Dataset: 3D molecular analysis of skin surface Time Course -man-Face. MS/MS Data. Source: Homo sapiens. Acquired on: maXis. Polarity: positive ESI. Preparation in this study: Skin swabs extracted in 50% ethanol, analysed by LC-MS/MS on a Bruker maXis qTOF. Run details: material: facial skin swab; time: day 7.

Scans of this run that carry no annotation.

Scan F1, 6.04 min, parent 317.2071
strong (>30%): 271.207 298.313 299.202 299.325 317.210
medium (5-30%): 77.001 193.190 273.191 298.283 299.284

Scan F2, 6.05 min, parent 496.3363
strong (>30%): 124.998 139.036 207.124 226.950 293.195 352.928 356.245 415.093 496.334
medium (5-30%): 476.268

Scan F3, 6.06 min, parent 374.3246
strong (>30%): 104.071 128.065 291.159 299.308 331.227 334.211 335.167 346.311 372.303 374.327

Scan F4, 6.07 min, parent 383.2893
strong (>30%): 122.082 130.050 185.094 219.217 267.197 271.299 278.304 282.165 317.199 381.283

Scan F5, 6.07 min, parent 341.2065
strong (>30%): 279.108 339.155 339.357 341.210
medium (5-30%): 163.078 211.168 237.264 261.193 338.258 339.255

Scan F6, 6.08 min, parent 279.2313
strong (>30%): 121.098 131.085 163.148 179.934 223.170 236.177 259.209 277.181 277.212 279.228

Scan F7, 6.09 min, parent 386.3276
strong (>30%): 104.066 127.038 325.191 386.326
medium (5-30%): 129.065 137.105 235.914 263.227 283.263 322.376

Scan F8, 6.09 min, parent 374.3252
strong (>30%): 372.270 374.325
medium (5-30%): 119.083 122.084 130.050 132.060 233.201 280.240 337.340 353.194

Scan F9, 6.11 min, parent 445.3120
strong (>30%): 445.311
medium (5-30%): 154.088 175.013 206.952 211.938 339.189 387.127 409.754 413.165 414.250

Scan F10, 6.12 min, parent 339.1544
strong (>30%): 299.163
medium (5-30%): 163.073 182.958 279.191 300.157 303.222 337.107 337.143 337.245 339.151

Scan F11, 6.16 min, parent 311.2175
strong (>30%): 311.215
medium (5-30%): 137.135 220.989 245.074 271.263 293.173 296.296 309.139 309.240 309.342

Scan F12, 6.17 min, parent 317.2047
strong (>30%): 191.182 193.124 203.105 209.194 221.066 227.201 246.125 255.136 273.730 315.198

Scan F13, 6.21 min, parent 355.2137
strong (>30%): 107.070 353.269
medium (5-30%): 108.074 113.135 187.025 188.033 275.256 318.141 339.354 353.243

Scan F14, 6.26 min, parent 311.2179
strong (>30%): 309.245 311.221
medium (5-30%): 240.768 261.225 277.245 309.132 309.163 309.199
weak (<5%): 196.167 227.078

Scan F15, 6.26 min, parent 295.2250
strong (>30%): 96.877 105.070 131.087 135.080 158.961 195.146 237.218 241.912 277.214 293.209

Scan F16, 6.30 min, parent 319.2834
strong (>30%): 151.091 317.209
medium (5-30%): 152.106 179.180 187.111 213.087 247.977 259.161 279.204 304.179

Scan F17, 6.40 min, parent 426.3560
strong (>30%): 426.356
medium (5-30%): 120.102 211.202 233.176 254.736 316.154 344.661 397.002 411.145 424.246

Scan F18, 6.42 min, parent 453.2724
strong (>30%): 453.273
medium (5-30%): 126.086 227.201 330.032 339.148 395.200 411.193 444.303 451.261 451.755

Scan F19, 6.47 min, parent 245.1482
strong (>30%): 202.191 245.149
medium (5-30%): 79.086 91.109 109.042 109.100 135.059 184.178 201.188 203.195

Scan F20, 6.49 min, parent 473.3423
strong (>30%): 341.201 470.946 473.345
medium (5-30%): 201.155 213.081 346.145 409.206 425.256 471.187 471.277

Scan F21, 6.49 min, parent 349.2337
strong (>30%): 349.238
medium (5-30%): 106.082 135.068 227.096 239.184 241.028 285.186 314.947 330.333 347.260

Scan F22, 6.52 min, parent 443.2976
strong (>30%): 441.263 441.767 443.298
medium (5-30%): 135.117 161.053 244.134 291.305 351.710 440.410 441.137

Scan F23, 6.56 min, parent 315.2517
strong (>30%): 205.193 223.204 297.241
medium (5-30%): 123.118 206.194 224.212 245.149 267.256 274.215 298.240

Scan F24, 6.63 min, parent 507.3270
strong (>30%): 507.329
medium (5-30%): 155.071 475.249 504.964
weak (<5%): 227.135 227.165 243.134 384.707 460.038 505.734

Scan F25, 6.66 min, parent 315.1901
strong (>30%): 315.192
medium (5-30%): 125.102 165.981 205.196 210.266 281.253 294.363 297.257 301.163 313.219

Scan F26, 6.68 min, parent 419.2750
strong (>30%): 419.277
medium (5-30%): 110.065 297.699 306.217 307.220 330.825 343.303 354.174 365.211 380.242

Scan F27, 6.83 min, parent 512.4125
strong (>30%): 495.393 496.392 509.300 509.797 509.968 510.793 512.415
medium (5-30%): 348.742 429.766 455.304

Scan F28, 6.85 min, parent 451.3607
strong (>30%): 135.054 191.006 195.126 283.170 294.200 336.745 339.259 449.209 449.262 451.365

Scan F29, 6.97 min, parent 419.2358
strong (>30%): 351.251
medium (5-30%): 177.108 184.104 196.117 286.683 309.198 352.257 353.175 412.809 417.292

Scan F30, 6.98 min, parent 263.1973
strong (>30%): 263.197
medium (5-30%): 95.086 114.967 148.073 199.131 211.918 220.838 225.141 259.870 261.258

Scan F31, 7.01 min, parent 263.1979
strong (>30%): 109.109 128.945 169.124 217.071 255.118 261.134 263.199
medium (5-30%): 222.916 231.051 261.168

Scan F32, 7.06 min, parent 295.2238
strong (>30%): 295.223
medium (5-30%): 139.123 215.175 219.217 251.192 255.229 256.174 259.068 259.120 279.161

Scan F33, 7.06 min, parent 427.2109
strong (>30%): 427.210
medium (5-30%): 84.984 129.058 140.068 142.943 317.206 318.205 361.281 406.999 425.286

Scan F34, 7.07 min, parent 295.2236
strong (>30%): 135.119 233.180 257.191 280.270 295.226
medium (5-30%): 145.102 223.202 233.204 293.197 293.252

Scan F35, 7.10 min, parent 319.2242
strong (>30%): 319.224
medium (5-30%): 178.847 282.831 317.207
weak (<5%): 157.202 207.936 259.181 291.186 313.906 317.286

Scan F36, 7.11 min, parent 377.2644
strong (>30%): 377.264
medium (5-30%): 147.082 251.125 279.211 289.301 337.180 353.160 374.235 374.347 375.312

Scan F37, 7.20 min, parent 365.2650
strong (>30%): 365.264
medium (5-30%): 294.097
weak (<5%): 135.116 184.064 201.161 265.245 267.119 301.151 319.008 350.390

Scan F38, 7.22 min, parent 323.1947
strong (>30%): 323.197
medium (5-30%): 123.115 151.140 179.102 200.115 207.072 305.252 307.266 308.355 311.983

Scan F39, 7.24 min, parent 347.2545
strong (>30%): 347.257
medium (5-30%): 238.851 279.257 345.254
weak (<5%): 197.127 260.926 307.252 334.101 339.808 345.238

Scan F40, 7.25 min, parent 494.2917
strong (>30%): 413.320 494.291
medium (5-30%): 237.803 269.243 362.716 414.329 460.302 487.337 491.284 491.776

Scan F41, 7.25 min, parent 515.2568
strong (>30%): 513.304 513.356 515.258
medium (5-30%): 261.190 323.198 377.247 377.276 378.263 435.299 435.360

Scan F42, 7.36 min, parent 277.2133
strong (>30%): 277.212
medium (5-30%): 87.114 111.078 123.836 134.890 147.086 231.090 258.244 275.132 275.244

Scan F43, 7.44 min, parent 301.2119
strong (>30%): 299.196
medium (5-30%): 138.982 163.915 167.139 229.113 261.238 281.183 283.249 299.143 301.212

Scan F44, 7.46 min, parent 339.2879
strong (>30%): 337.272 339.291
medium (5-30%): 137.130 151.047 202.161 241.053 265.249 298.146 299.191 337.215

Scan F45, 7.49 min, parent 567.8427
strong (>30%): 325.212 567.843
medium (5-30%): 133.086 177.113 283.258 287.194 289.196 326.215 371.229 566.333

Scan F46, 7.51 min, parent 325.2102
strong (>30%): 323.250 325.213
medium (5-30%): 98.981 123.120 137.097 138.916 225.228 245.043 281.250 299.194

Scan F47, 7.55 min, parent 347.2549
strong (>30%): 347.255
medium (5-30%): 159.117 169.157 236.207 253.280 276.027 285.875 299.156 345.166 345.243

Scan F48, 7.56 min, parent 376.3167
strong (>30%): 376.317
medium (5-30%): 219.126 247.238 265.258 284.285 289.700 292.805 335.715 339.279 374.301

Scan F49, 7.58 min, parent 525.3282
strong (>30%): 523.316 525.330
medium (5-30%): 209.915 297.246 341.245 487.128 489.362 492.523 522.376 523.812

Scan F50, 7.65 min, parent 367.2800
strong (>30%): 367.280
medium (5-30%): 103.973 130.996 140.988 233.213 297.956 300.700 344.173 365.244 365.305

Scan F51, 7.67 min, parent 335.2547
strong (>30%): 335.254
medium (5-30%): 207.978 235.764 237.187 292.240 293.261 319.281 331.147 333.215 333.255

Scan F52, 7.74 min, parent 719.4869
strong (>30%): 283.320 287.254 395.362 411.298 630.160 672.213 715.610 716.607 717.118 717.623

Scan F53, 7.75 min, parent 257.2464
strong (>30%): 79.103 94.086 95.112 137.162 159.176 219.255 237.171 237.269 239.186 255.277

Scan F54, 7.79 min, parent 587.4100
strong (>30%): 587.412
medium (5-30%): 199.122 250.106 301.208 328.255 584.311 584.367 585.263 585.381
weak (<5%): 332.181

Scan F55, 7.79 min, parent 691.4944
strong (>30%): 691.492
medium (5-30%): 301.194 313.207 319.299 340.175 364.283 385.245 495.274 656.626 687.426

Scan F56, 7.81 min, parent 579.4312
strong (>30%): 301.210 579.433
medium (5-30%): 302.216
weak (<5%): 84.890 294.770 456.196 459.535 563.527 576.486 577.490

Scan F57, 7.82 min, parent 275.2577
strong (>30%): 163.905 216.210 257.246 258.255 273.125 275.256
medium (5-30%): 153.126 209.223 259.257 273.099

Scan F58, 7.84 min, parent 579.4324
strong (>30%): 111.069 169.043 279.221 301.206 302.218 323.127 337.230 541.794 577.441 579.435

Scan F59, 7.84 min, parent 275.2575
strong (>30%): 177.126 199.175 201.180 201.200 205.203 217.957 257.242 275.257
medium (5-30%): 258.242

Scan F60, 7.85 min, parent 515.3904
strong (>30%): 515.389
medium (5-30%): 239.232 257.250 513.338
weak (<5%): 86.938 240.235 279.753 371.835 419.088 513.368
